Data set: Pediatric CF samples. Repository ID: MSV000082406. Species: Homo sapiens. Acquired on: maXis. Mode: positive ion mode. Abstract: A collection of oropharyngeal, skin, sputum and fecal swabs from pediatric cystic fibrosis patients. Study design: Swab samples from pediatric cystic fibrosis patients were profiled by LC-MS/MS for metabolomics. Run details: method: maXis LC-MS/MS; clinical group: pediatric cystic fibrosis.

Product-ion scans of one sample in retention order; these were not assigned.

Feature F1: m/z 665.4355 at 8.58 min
665.4364:100
663.4741:5
663.4213:6
445.3076:5
401.2842:7
365.1306:31
357.2684:7
337.0945:5
325.1951:15
323.0818:4
309.2762:12
279.0566:6
175.1312:7
133.0803:6

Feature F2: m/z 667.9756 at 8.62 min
666.4375:45
665.4363:100
653.4978:8
366.1371:13
365.1342:44
325.1977:16
309.2736:12
291.2131:13
283.2611:68
233.1741:17
177.1072:9
175.1272:9
133.0823:8
117.0870:12

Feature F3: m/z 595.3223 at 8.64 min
449.1941:18
319.0566:16
263.9939:8
262.9922:100
244.9810:23
237.0493:13
234.9954:13
219.0011:10
198.9981:10
180.9858:66
162.9725:12
155.0674:9
152.9861:9
99.0029:7

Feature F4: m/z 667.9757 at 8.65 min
666.4440:51
665.4367:100
563.3743:17
505.3363:15
389.2484:14
365.1338:43
325.1985:29
309.2755:15
283.2604:47
283.1723:14
233.1714:38
177.1145:13
175.1277:41
117.0862:23

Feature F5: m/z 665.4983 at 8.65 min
663.4565:33
503.4563:23
502.4520:30
365.1336:90
325.1956:81
309.2793:27
291.2184:45
233.1726:99
186.1200:28
175.1292:100
157.1207:28
133.0794:25
117.0879:55
115.0703:28

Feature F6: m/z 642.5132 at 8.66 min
642.5119:22
640.4907:21
640.4228:45
639.4427:25
625.4993:20
338.1042:49
337.1012:75
326.1989:28
325.1950:100
309.2716:22
211.2410:17
177.1055:18
133.0826:65
109.0975:29

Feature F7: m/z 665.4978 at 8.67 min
663.4441:26
563.3730:25
447.2891:34
389.2460:27
365.1354:100
349.2567:41
325.1911:29
309.2776:46
291.2179:25
233.1726:94
186.1212:29
175.1292:69
157.1119:26
117.0857:65

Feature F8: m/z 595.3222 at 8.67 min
593.3314:17
592.3721:11
297.0050:13
283.2670:11
262.9922:22
198.9970:37
180.9851:100
173.0755:18
162.9757:16
155.0669:12
152.9915:32
145.0830:15
133.0799:11
99.0014:16

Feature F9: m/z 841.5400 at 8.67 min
841.5396:100
839.6033:8
839.5386:10
837.4719:7
499.3735:7
321.2412:8
310.2814:15
309.2767:93
283.2576:19
239.1419:9
184.0705:16
177.1079:12
134.0853:7
133.0828:20

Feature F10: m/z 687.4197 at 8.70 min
687.4154:100
685.4579:8
684.4615:3
617.3137:3
437.2285:3
393.2064:6
309.2758:18
307.2594:6
284.2650:4
283.2581:7
221.1392:4
133.0815:5
127.0696:4
117.0862:4

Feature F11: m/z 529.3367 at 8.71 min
279.1212:21
269.0620:25
252.0562:20
251.0528:100
241.0670:28
224.0577:14
223.0569:100
221.1186:11
207.0621:16
205.0484:18
195.0623:16
179.0676:32
177.0524:45
151.0725:11

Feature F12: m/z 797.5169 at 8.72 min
797.5127:100
552.3216:7
551.3218:14
337.0984:8
311.2862:7
310.2804:41
309.2772:67
283.2591:12
262.2485:12
184.0709:55
177.1092:18
149.0594:7
133.0846:18
87.0407:8

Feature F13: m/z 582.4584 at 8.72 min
349.1912:4
310.2825:4
284.2650:30
283.2601:100
282.2744:4
245.1043:5
227.1264:3
223.0902:4
221.1357:6
217.0883:4
195.1196:4
135.1220:5
133.0817:6
85.0962:4

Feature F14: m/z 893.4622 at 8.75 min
891.5753:2
878.6066:5
877.5968:5
553.3237:6
552.3222:34
551.3166:100
310.2829:3
309.2779:10
307.2570:2
283.2595:8
177.1089:3
133.0828:6

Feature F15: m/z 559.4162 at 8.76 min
559.4176:100
397.2869:3
325.1937:5
275.1201:3
265.0679:3
237.0725:5
227.1655:9
209.1492:14
191.1379:4
149.0548:4
127.1078:6
125.0528:3
124.9981:3
123.1127:5

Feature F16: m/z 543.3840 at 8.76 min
543.3828:56
337.0993:6
325.1235:16
307.1157:12
279.1218:14
269.0628:31
251.0516:100
241.0682:15
223.0574:68
207.0631:16
205.0461:13
195.0624:18
179.0671:15
177.0510:39

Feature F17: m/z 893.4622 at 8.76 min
891.5456:8
889.5601:5
878.6031:10
877.6005:23
553.3177:10
552.3204:37
551.3156:100
449.9809:5
311.2950:6
309.2759:29
284.2620:5
283.2628:10
133.0847:8
89.0561:5

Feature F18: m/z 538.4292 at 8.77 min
407.1702:6
357.0642:7
333.1880:6
325.1908:7
285.2656:14
284.2619:17
283.2610:100
207.0955:8
195.1256:6
187.1272:8
143.1093:6
127.0738:6
95.0767:6
91.0704:6

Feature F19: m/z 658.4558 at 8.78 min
658.4557:100
656.4837:3
655.4407:5
579.3652:2
311.2812:4
310.2874:3
309.2741:3
204.0816:3
195.1161:3
177.1115:4
169.0238:4
138.0502:2
134.1137:2
133.0818:2

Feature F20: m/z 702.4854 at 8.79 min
702.4839:83
687.4728:33
423.1324:19
367.0591:19
365.1369:21
349.0509:27
310.2769:22
309.2743:100
283.2570:28
231.0598:21
184.0695:18
176.1361:19
163.0721:19
133.0828:24

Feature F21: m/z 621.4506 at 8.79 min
619.4261:100
619.3635:38
422.3502:33
417.2428:43
365.1324:34
327.1418:41
309.2772:72
283.2624:50
229.1392:53
222.1186:41
133.0807:43
125.1292:47
107.0798:33
87.0352:51

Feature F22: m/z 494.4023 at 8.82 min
491.3229:9
463.2506:12
404.3371:10
283.2592:100
249.1382:9
241.2057:10
208.0928:8
155.0666:8
147.0341:9
146.1003:9
140.0623:8
133.0836:11
123.1121:8
109.0631:9

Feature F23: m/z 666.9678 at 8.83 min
665.4337:100
366.1415:9
365.1324:21
337.1052:6
325.1937:16
310.2811:9
309.2777:15
271.1887:6
249.1620:8
229.1428:6
175.1295:6
166.0827:6
156.0920:7
115.0717:17

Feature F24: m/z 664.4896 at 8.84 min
644.4554:21
365.1335:100
338.1056:39
337.1042:33
325.1940:40
309.2768:30
283.2619:51
233.1716:68
186.1215:25
185.1146:34
177.1123:19
157.1211:31
117.0845:20
115.0707:99

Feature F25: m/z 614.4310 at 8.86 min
614.4297:100
599.4275:8
365.1351:6
337.1033:6
317.1729:7
309.2745:11
294.0708:5
231.2034:5
199.1336:6
177.1076:5
109.0937:6
107.0805:7
98.9808:6
86.0973:5

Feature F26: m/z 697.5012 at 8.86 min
679.5010:10
349.2547:9
337.1017:10
310.2800:27
309.2762:100
291.2169:11
283.2676:12
233.1734:15
215.1573:10
177.1111:11
175.1303:29
133.0812:28
117.0872:24
89.0549:9

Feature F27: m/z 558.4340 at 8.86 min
556.3420:20
555.3420:25
302.2162:11
301.2132:19
227.1612:41
210.1545:13
209.1506:100
191.1388:29
173.1270:12
169.1161:12
151.1082:29
127.1070:15
121.0989:11
109.0976:18

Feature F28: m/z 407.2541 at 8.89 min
284.2541:5
283.2659:12
267.1320:6
243.1415:10
235.1664:9
193.0605:5
182.9980:8
166.0842:5
164.9909:100
164.9663:6
146.9751:8
136.9955:81
121.0954:5
118.9833:18

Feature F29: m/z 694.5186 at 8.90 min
505.3326:22
389.2511:35
367.2724:21
349.2602:38
337.1034:31
309.2746:100
291.2119:39
233.1718:70
215.1408:25
204.1490:21
175.1285:69
157.1194:38
133.0819:20
117.0860:50

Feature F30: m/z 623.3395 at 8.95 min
623.3366:55
621.4088:100
620.4432:7
567.2753:7
393.2017:15
358.2654:7
357.2689:11
313.2355:22
291.1963:7
279.0623:7
269.1367:6
235.0314:10
177.1082:8
137.1250:6

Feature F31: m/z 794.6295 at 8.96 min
735.5161:11
483.3871:23
465.3737:17
397.2323:10
365.1316:10
349.1757:10
310.2796:36
309.2768:100
283.2605:22
283.1709:12
239.1571:13
184.0706:65
177.1089:31
133.0819:33

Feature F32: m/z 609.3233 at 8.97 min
609.3215:100
554.2623:11
553.2581:31
479.2502:11
479.1895:12
413.3767:9
395.3622:24
328.2322:8
327.2259:23
311.2910:12
310.2846:14
309.2762:57
149.1335:7
109.0996:8

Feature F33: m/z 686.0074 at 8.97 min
683.5336:28
671.4840:28
509.4094:33
351.0656:29
310.2868:33
309.2782:100
283.2574:29
229.1368:35
221.1353:30
177.1112:27
175.1302:40
157.1171:28
133.0827:28
117.0848:30

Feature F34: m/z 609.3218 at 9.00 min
609.3220:68
607.4120:13
607.3336:9
553.2607:24
507.2478:27
497.1974:18
479.2564:36
413.3747:9
395.3680:30
328.2264:24
327.2228:100
309.2704:10
293.2071:9
91.0491:10

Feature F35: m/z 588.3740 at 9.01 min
367.1376:3
312.0739:4
311.0746:5
271.0047:3
256.0138:8
255.0110:58
238.0041:12
237.0009:100
227.0134:5
225.0046:3
209.0046:47
191.9967:3
190.9954:13
165.0135:10

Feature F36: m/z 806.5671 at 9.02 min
806.5612:80
789.5448:16
748.4927:19
747.4896:39
624.5071:22
623.4975:63
621.4753:16
601.5200:16
310.2792:21
309.2774:93
283.2632:16
184.0706:100
146.9790:66
133.0838:15

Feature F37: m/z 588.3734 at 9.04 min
311.0750:20
283.2607:5
281.0637:6
256.9940:5
255.0103:67
239.0078:5
238.0010:5
237.0010:100
227.0173:10
209.0043:43
197.0069:7
190.9934:23
177.1075:5
165.0124:9

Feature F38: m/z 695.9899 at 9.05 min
695.9918:25
694.4550:19
693.4738:20
693.3801:55
552.5385:22
423.1265:18
310.2791:41
309.2778:100
291.2139:26
289.1965:22
283.2630:39
177.1080:32
133.0808:48
117.0865:25

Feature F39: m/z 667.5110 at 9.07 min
667.5107:100
665.4835:12
665.4304:31
365.1338:15
357.2572:12
325.1971:19
313.2330:11
311.2954:7
310.2754:8
309.2771:13
169.1195:8
133.0802:6
101.0194:8
89.0541:7

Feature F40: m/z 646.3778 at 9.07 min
644.4655:38
644.3959:61
643.4700:57
643.3914:100
367.0648:29
365.1384:32
347.1735:16
337.1014:16
313.0179:28
311.0023:25
292.9906:16
267.0116:79
264.9955:38
248.9990:15

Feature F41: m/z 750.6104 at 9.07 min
748.5608:14
606.5475:14
421.3449:32
393.2952:16
337.1002:18
311.2856:17
309.2764:100
239.1462:24
221.1345:14
184.0679:44
177.1049:16
151.1051:17
133.0798:39
102.0618:15

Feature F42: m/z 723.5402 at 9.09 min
721.3747:100
553.4276:15
407.2983:15
349.2566:17
310.2821:14
309.2759:64
291.2161:21
283.2627:17
233.1727:27
184.0709:22
175.1310:54
157.1202:14
133.0814:23
117.0883:30

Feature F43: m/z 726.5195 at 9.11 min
726.5098:30
724.4809:29
723.4778:59
723.3849:39
447.2903:27
389.2452:24
310.2750:35
309.2769:100
291.2144:23
233.1738:80
175.1285:77
157.1177:30
133.0825:22
117.0868:39

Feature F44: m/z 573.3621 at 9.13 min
313.0883:4
275.0381:5
258.0300:16
257.0280:100
239.0148:20
212.0297:3
211.0203:23
193.0103:4
185.0399:5
183.0255:19
171.0279:5
167.0298:6
165.0124:8
139.0402:3

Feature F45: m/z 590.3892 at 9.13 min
313.0894:6
275.0373:4
258.0300:14
257.0267:100
239.0159:17
229.0311:2
211.0201:12
183.0246:6
167.0303:3
165.0143:3

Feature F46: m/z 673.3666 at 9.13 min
673.3663:100
671.4590:3
670.4055:2
618.2985:4
617.3005:15
544.2363:3
543.2368:5
499.2433:6
487.1673:5
408.2050:13
407.2024:54
379.2066:3
309.2776:3
293.0259:4

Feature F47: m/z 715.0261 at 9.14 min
713.4726:35
712.5450:47
711.5388:40
701.4965:47
407.3082:23
365.1269:23
349.2527:26
310.2791:22
309.2757:100
233.1703:25
177.1097:30
175.1269:53
133.0807:33
117.0859:42

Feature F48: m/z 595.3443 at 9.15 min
595.3447:100
593.3273:4
540.2848:4
539.2828:16
521.2687:2
493.2752:2
484.2280:2
483.2137:2
465.2098:5
259.0270:2
258.0308:3
257.0280:2
139.1059:2
133.0828:2

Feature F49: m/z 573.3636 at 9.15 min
571.3545:5
365.1338:8
337.1024:8
258.0375:8
257.0274:100
243.0117:13
239.0160:20
233.0772:6
227.0849:14
211.0212:15
189.1240:5
183.0259:11
171.0256:61
169.0098:7

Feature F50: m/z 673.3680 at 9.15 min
673.3684:100
671.4833:6
671.4456:3
617.3088:13
599.3004:4
543.2310:10
408.2092:8
407.2043:51
310.2802:3
309.2738:3
279.1211:12
278.9890:3
251.1241:4
149.0572:3

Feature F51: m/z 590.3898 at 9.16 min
313.0881:6
275.0414:3
258.0294:12
257.0270:100
255.0152:7
239.0157:13
236.9985:3
211.0204:12
209.0054:8
199.1293:3
193.0111:2
183.0241:6
167.0305:4
165.0151:3

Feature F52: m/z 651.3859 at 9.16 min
465.1826:9
409.1235:13
353.0606:14
338.1054:17
337.1043:65
335.0461:26
296.9993:11
289.0411:6
279.9880:9
278.9887:100
260.9762:9
250.9917:11
232.9841:12
207.0036:16

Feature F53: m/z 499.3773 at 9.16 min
499.3744:100
497.3723:17
399.2848:5
341.3085:4
336.3127:4
261.1129:4
234.1695:5
234.1391:4
193.1137:4
193.0434:4
180.1099:3
151.0669:4
134.0764:4
109.0951:4

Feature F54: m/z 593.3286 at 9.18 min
593.3260:100
591.4075:13
539.2780:14
538.2651:8
537.2642:35
481.1998:7
465.2046:7
463.1910:10
258.0290:13
257.0271:84
255.0167:5
239.0164:15
211.0162:5
199.1300:21

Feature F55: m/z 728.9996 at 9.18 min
728.9982:100
726.5675:25
621.4261:22
563.3751:29
505.3380:37
447.2899:28
389.2464:31
309.2743:19
291.2150:26
233.1695:30
186.1204:48
184.0684:24
175.1293:22
117.0873:56

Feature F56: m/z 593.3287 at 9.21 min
593.3309:100
591.4663:11
591.3885:18
539.2816:28
537.2597:21
481.2021:11
313.2358:10
258.0313:11
257.0282:64
245.2231:12
239.0146:21
199.1272:28
135.1138:10
111.0781:13

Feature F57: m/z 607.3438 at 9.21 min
607.3445:100
605.4390:7
605.4123:8
605.3245:24
603.9160:9
553.2432:8
551.2836:17
291.1205:8
280.0863:6
223.0233:12
153.1255:7
153.0123:8
133.0793:9
95.0806:11

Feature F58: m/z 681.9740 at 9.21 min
680.4048:55
679.4011:100
509.4102:5
457.2802:8
401.2235:8
366.1364:12
365.1370:41
341.1593:5
337.0991:21
327.1424:4
309.2726:6
175.1263:4
157.1171:6
87.0389:5

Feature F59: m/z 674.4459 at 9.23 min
435.2006:17
407.2029:14
379.1363:72
351.1393:26
333.1284:23
324.0858:13
323.0746:71
306.0688:14
305.0631:100
295.0737:14
279.1183:30
277.0710:39
251.1239:13
223.0532:14

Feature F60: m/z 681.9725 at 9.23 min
680.4023:57
680.3378:4
679.4016:100
509.4076:6
366.1383:4
365.1348:28
337.1055:8
309.2783:7
271.0757:4
221.1305:4
215.0148:5
203.1253:5
157.1187:4
111.0776:3

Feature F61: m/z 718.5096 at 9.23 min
702.4908:14
665.3300:14
557.4605:15
556.4609:31
531.3654:14
505.3272:23
389.2515:16
309.2760:32
201.1174:14
185.0731:20
184.0721:100
175.1268:23
135.0759:14
117.0881:21

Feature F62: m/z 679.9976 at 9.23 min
677.3853:11
366.1373:32
365.1325:100
338.1065:20
337.1067:50
309.2762:18
279.1767:11
271.2580:12
203.1219:16
177.1082:11
175.1312:15
157.1196:11
117.0872:15
99.0742:11

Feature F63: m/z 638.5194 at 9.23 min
635.4490:16
435.1750:15
379.1103:13
337.1034:34
325.1932:33
311.2921:18
310.2773:14
309.2774:100
284.1832:12
199.1290:29
195.1209:12
179.0699:15
139.1056:20
133.0788:23

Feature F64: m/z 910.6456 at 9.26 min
595.3541:13
441.3352:16
311.2921:23
310.2798:25
309.2781:100
307.2574:13
283.2585:23
275.1940:14
235.0888:15
219.1307:14
215.1273:25
177.1090:16
163.0738:14
89.0548:15

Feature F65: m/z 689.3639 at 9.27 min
689.3636:100
687.5012:42
686.9508:8
497.2660:57
480.2653:21
479.2535:36
424.1999:8
337.1041:9
233.0303:8
215.0151:9
197.0075:13
187.0175:9
169.0108:12
101.0606:10

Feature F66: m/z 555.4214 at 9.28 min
555.4200:100
553.4069:36
552.6433:7
399.3065:38
379.2005:8
351.2898:8
332.2089:8
283.2578:7
277.1422:7
253.1409:8
217.1019:8
181.1539:7
173.1218:6
139.0753:7

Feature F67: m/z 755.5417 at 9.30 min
755.5493:3
753.5460:2
185.0729:3
184.0699:100

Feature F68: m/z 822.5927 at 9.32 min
822.5979:16
820.6028:12
820.5059:11
819.5787:11
819.4668:11
523.3011:11
311.2101:10
309.2774:100
305.2448:9
215.1258:22
184.0697:45
177.1103:9
175.0971:10
146.9787:9

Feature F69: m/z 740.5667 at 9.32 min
738.4905:12
737.5345:11
396.3435:14
337.2766:14
312.2961:31
311.2934:100
278.2386:11
261.2436:12
260.2357:45
221.1321:15
185.0727:17
184.0700:98
135.0756:11
133.0819:21

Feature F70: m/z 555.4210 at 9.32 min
555.4237:100
553.3718:67
425.2042:7
400.3008:7
399.3092:25
295.1003:7
233.0686:8
181.0079:7
176.1449:7
147.0377:6
145.1250:7
121.0600:7
107.0842:8
95.0432:9

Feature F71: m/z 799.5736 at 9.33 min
799.5854:16
797.5414:10
780.5553:6
459.3220:13
365.1275:5
337.0993:6
310.2816:10
309.2735:11
294.2321:5
262.2531:5
184.0709:100
177.1078:9
133.0837:5
117.0842:5

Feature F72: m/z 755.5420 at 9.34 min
755.5443:2
233.1703:3
184.0702:100
175.1304:5
157.1193:2
117.0880:3

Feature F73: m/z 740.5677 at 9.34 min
737.4525:11
722.5340:12
542.4885:29
379.3501:12
312.2892:12
311.2962:67
309.2861:13
301.2913:11
261.2388:17
260.2360:50
243.2066:11
197.1540:12
184.0708:100
133.0802:22

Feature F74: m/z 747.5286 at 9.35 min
747.5223:31
745.5386:12
745.4586:8
745.3863:7
744.6021:4
606.5570:15
605.5471:14
389.2500:7
347.1762:4
337.1035:4
291.1882:5
185.0728:11
184.0706:100
157.1207:5

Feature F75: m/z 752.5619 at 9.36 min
465.3432:32
447.2931:28
407.2993:38
389.2454:23
367.2654:21
349.2581:26
309.2245:19
291.2140:43
233.1716:97
204.1501:26
186.1222:42
175.1311:100
157.1176:50
117.0856:56

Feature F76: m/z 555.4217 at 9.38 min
555.4181:100
553.4005:38
553.2799:9
539.3912:10
501.3665:9
400.3127:27
399.3117:45
397.2910:10
249.0700:10
201.1213:14
189.0801:10
111.0793:12
95.0451:11
85.0951:9

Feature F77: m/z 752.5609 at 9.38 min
679.4568:22
621.4162:23
447.2932:30
425.3084:20
389.2495:25
291.2144:59
273.1794:23
233.1714:100
215.1423:29
186.1209:32
175.1294:91
157.1186:29
117.0868:63
115.0705:23

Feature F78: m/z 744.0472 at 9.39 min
741.5051:17
674.4964:9
606.5494:11
605.5518:29
349.2498:9
309.2702:11
233.1701:18
185.0710:9
184.0715:100
177.1052:10
175.1291:32
157.1170:17
133.0833:16
117.0878:18

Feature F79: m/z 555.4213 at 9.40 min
555.4229:100
553.4082:38
553.3726:16
459.3202:7
445.3247:7
399.4452:8
399.3018:33
283.1698:9
209.1502:7
205.0755:8
139.1334:7
134.0943:8
124.9396:8
105.0327:9

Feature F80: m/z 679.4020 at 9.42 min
679.4075:100
677.4814:10
677.3892:30
641.4120:6
367.1590:6
366.1411:12
365.1316:65
345.2004:6
337.1034:24
321.0580:7
189.1177:6
125.1134:6
111.0425:7
95.0822:7

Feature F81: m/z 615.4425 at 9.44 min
615.4408:100
613.5812:5
613.4623:17
475.3716:4
469.2993:4
335.2168:5
313.2989:7
312.2906:4
311.2864:5
307.2647:4
235.1467:4
227.1352:4
134.1008:4
133.0815:6

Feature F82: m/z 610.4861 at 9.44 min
607.4574:5
335.2142:4
312.2964:13
311.2912:100
283.1665:4
280.2629:5
268.1613:6
263.2549:6
262.2489:10
241.1546:4
223.1456:4
133.0781:6
125.0896:4
121.1013:8

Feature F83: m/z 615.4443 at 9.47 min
615.4478:100
613.4662:26
597.4573:10
467.3364:8
457.3299:8
319.2255:10
319.1818:9
274.1675:8
261.1287:23
233.1833:10
211.1286:8
189.1562:11
149.1265:10
133.0803:12

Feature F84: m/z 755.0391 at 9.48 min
233.1701:3
185.0750:3
184.0702:100
175.1297:3
117.0874:2

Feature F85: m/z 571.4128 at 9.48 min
571.4184:100
569.4259:5
388.2688:5
337.1065:4
311.2927:4
309.2791:5
291.2760:5
223.1039:4
199.1368:4
192.1442:5
191.1714:4
159.1094:4
147.1221:6
139.1140:5

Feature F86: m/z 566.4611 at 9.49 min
564.5361:6
564.4393:7
563.3908:8
525.3876:7
397.2908:8
387.2549:6
313.2990:6
312.2974:16
311.2906:100
310.3071:6
235.0912:8
207.1346:10
175.1097:8
95.0812:8

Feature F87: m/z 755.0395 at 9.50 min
185.0728:3
184.0698:100
115.0705:2

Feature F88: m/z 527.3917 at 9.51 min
527.3923:100
525.4357:4
525.3951:4
229.1068:3
228.2306:4
228.1683:5
209.1182:7
191.1203:3
157.0974:5
155.0254:5
147.1135:4
135.1151:4
128.0714:5
109.0590:5

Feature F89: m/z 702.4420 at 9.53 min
481.2056:6
425.1409:6
369.0817:16
351.0722:6
315.0176:4
314.0202:10
313.0165:66
297.0150:4
296.0076:9
295.0050:100
276.9958:5
267.0116:19
249.0013:19
223.0201:8

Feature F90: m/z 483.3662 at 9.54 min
483.3665:100
481.3617:28
468.3615:8
423.3573:7
401.3776:7
298.2190:9
265.1982:6
227.1249:8
148.1111:8
147.1173:7
119.0818:17
104.0047:7
95.0827:10
77.0322:7

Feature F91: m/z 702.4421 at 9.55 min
702.4462:12
699.4481:7
425.1450:10
369.0810:11
365.1341:7
313.0172:65
296.0055:18
295.0070:100
293.0594:9
267.0104:16
264.9916:9
251.0154:8
248.9995:22
223.0207:16
